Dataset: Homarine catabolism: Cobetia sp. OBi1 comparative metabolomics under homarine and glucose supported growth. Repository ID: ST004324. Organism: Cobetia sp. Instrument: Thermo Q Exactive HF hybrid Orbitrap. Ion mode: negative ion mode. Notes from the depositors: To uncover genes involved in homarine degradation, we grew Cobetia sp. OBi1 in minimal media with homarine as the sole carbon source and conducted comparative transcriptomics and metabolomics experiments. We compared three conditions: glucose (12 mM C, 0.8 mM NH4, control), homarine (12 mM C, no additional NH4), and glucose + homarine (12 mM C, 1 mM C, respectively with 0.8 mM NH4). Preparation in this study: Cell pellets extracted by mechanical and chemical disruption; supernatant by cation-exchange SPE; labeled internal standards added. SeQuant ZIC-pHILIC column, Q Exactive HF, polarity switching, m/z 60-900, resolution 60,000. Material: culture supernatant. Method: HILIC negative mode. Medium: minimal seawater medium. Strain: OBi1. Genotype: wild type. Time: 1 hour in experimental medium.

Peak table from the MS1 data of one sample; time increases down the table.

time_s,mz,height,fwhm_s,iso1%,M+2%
5,135.035,1.6e5,21,-,-
5,198.023,1.5e5,11,-,-
5,112.985,1.1e5,6,-,-
6,159.067,4.5e5,3,-,-
6,133.051,4.3e5,3,-,-
6,96.008,4.2e5,4,-,-
6,124.051,4.2e5,3,-,-
6,162.067,4.1e5,4,-,-
6,175.062,4.0e5,4,-,-
6,72.992,4.0e5,4,-,-
6,121.040,3.8e5,4,-,-
6,189.078,3.7e5,4,-,-
6,107.024,3.6e5,3,-,-
6,114.019,3.6e5,5,-,-
6,87.008,3.2e5,8,-,-
6,147.067,3.2e5,5,-,-
6,88.003,3.0e5,8,-,-
6,74.024,3.0e5,4,-,-
6,186.078,2.9e5,5,-,-
6,122.024,2.8e5,8,-,-
6,85.040,2.8e5,4,-,-
6,149.046,2.8e5,4,-,-
6,138.067,2.7e5,4,-,-
6,123.019,2.6e5,4,-,-
6,71.013,2.6e5,11,-,-
6,96.056,2.6e5,4,-,-
6,146.035,2.3e5,3,-,-
6,112.998,2.2e5,35,-,-
6,146.072,2.1e5,4,-,-
6,116.025,2.1e5,4,-,-
6,190.073,2.1e5,3,-,-
6,165.078,2.0e5,4,-,-
6,133.040,1.9e5,3,-,-
6,101.023,1.9e5,16,-,-
6,99.925,1.7e5,6,-,-
6,140.035,1.7e5,4,-,-
6,135.056,1.6e5,5,-,-
6,224.039,1.5e5,9,-,-
6,173.083,1.4e5,8,-,-
6,126.019,9.2e4,5,-,-
